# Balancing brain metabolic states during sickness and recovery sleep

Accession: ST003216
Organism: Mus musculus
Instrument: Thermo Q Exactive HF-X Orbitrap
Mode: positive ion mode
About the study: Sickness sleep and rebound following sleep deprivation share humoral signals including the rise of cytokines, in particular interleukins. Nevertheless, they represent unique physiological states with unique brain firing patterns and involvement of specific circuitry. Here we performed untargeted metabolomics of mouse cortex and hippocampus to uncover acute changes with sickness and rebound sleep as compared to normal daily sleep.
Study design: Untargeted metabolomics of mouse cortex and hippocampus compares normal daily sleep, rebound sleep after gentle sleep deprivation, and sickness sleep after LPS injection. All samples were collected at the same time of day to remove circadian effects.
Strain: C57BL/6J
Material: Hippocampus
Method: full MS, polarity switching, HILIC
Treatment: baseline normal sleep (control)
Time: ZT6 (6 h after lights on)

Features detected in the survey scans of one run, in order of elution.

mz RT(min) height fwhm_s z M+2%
212.0982 8.08 2.4e6 6 - -
212.1014 8.08 1.2e6 5 - -
104.0717 8.08 5.9e5 9 - -
197.0441 8.08 5.7e5 10 - -
356.0901 8.08 3.1e5 14 - -
322.1058 8.10 2.3e6 9 1 5
348.0682 8.10 1.6e6 11 1 8
121.0281 8.10 1.1e6 12 - -
641.1994 8.10 1.0e6 8 1 -
423.1816 8.10 9.5e5 27 1 -
543.1815 8.10 8.3e5 10 - -
214.0703 8.10 4.5e5 14 - -
196.0601 8.10 3.7e5 10 - -
212.1037 8.10 3.7e5 6 - -
395.1648 8.10 3.3e5 11 - -
151.0387 8.10 3.0e5 12 - -
414.0857 8.10 2.8e5 10 - -
167.0336 8.10 2.8e5 10 - -
314.0836 8.12 1.1e6 10 - -
256.0808 8.12 9.5e5 10 1 -
112.0754 8.12 4.5e5 15 - -
198.0968 8.12 3.5e5 29 - -
232.0809 8.12 3.1e5 11 - -
132.0653 8.14 5.7e5 9 - -
261.1185 8.16 3.0e5 10 - -
209.0763 8.16 2.8e5 30 - -
122.0840 8.18 1.7e6 5 - -
86.0598 8.18 1.7e6 191 - -
204.1227 8.18 1.7e6 5 - -
146.1173 8.18 1.4e6 5 - -
98.0711 8.18 1.0e6 6 - -
112.0867 8.18 6.8e5 5 - -
156.9904 8.18 4.6e5 7 - -
97.0758 8.18 4.4e5 7 - -
137.0455 8.18 4.3e5 7 - -
268.1032 8.18 4.0e5 7 - -
225.0711 8.18 3.1e5 26 - -
73.0758 8.18 2.9e5 9 - -
210.0605 8.20 2.9e6 16 1 -
176.0914 8.20 9.4e5 12 - -
212.0709 8.20 7.9e5 26 - -
146.0445 8.20 3.1e5 29 - -
144.9818 8.21 1.4e6 87 - -
193.0533 8.21 4.0e5 18 - -
351.1123 8.21 2.6e5 17 - -
174.0394 8.23 1.5e6 26 - -
193.9974 8.23 9.3e5 36 - -
148.0601 8.23 5.2e5 37 - -
362.1004 8.23 4.4e5 10 - -
360.0751 8.23 2.9e5 16 - -
124.0867 8.25 4.5e6 15 - -
308.0901 8.25 3.0e6 27 - -
385.1276 8.25 2.4e6 8 1 -
146.9800 8.25 7.6e5 68 - -
384.1488 8.25 3.4e5 13 - -
104.0682 8.25 2.8e5 17 - -
132.1016 8.27 4.4e6 12 1 -
263.0729 8.27 3.3e6 10 1 -
364.1161 8.27 2.1e6 17 1 -
134.0809 8.27 1.6e6 15 - -
90.0548 8.27 9.9e5 9 - -
203.0545 8.27 8.3e5 27 - -
169.0491 8.27 8.0e5 11 - -
111.0438 8.27 3.8e5 30 - -
302.9941 8.27 3.3e5 8 - -
376.0157 8.27 3.1e5 7 - -
176.9709 8.29 2.6e6 25 - -
290.1337 8.29 1.7e6 10 1 -
187.0597 8.29 1.2e6 10 - -
212.1192 8.29 1.1e6 25 - -
223.0806 8.29 9.3e5 12 - -
97.0282 8.29 8.3e5 13 - -
298.0386 8.29 8.0e5 8 - -
199.0209 8.29 7.7e5 9 - -
198.9528 8.29 5.1e5 12 - -
240.1071 8.29 4.2e5 12 - -
233.1490 8.29 3.9e5 9 - -
85.0282 8.29 3.2e5 17 - -
104.0789 8.29 2.9e5 20 - -
104.0723 8.29 2.7e5 11 - -
135.1012 8.31 4.0e6 32 - -
86.0598 8.31 1.6e6 16 - -
212.0886 8.31 1.2e6 30 - -
215.0937 8.31 5.4e5 65 - -
263.0017 8.31 3.5e5 9 - -
276.9978 8.31 3.1e5 7 - -
205.0703 8.31 2.8e5 15 - -
378.0825 8.31 2.8e5 8 - -
255.0159 8.31 2.8e5 9 - -
127.0387 8.31 2.7e5 18 - -
107.0652 8.33 2.9e6 4 - -
168.0764 8.33 6.5e5 9 - -
622.7858 8.33 5.0e5 9 2 -
383.0380 8.33 4.9e5 7 - -
170.0920 8.35 3.3e6 35 - -
118.1224 8.35 2.2e6 16 1 -
120.0545 8.35 1.5e6 9 - -
574.0928 8.35 1.3e6 7 - -
120.0675 8.35 1.3e6 10 - -
361.0561 8.35 9.4e5 10 - -
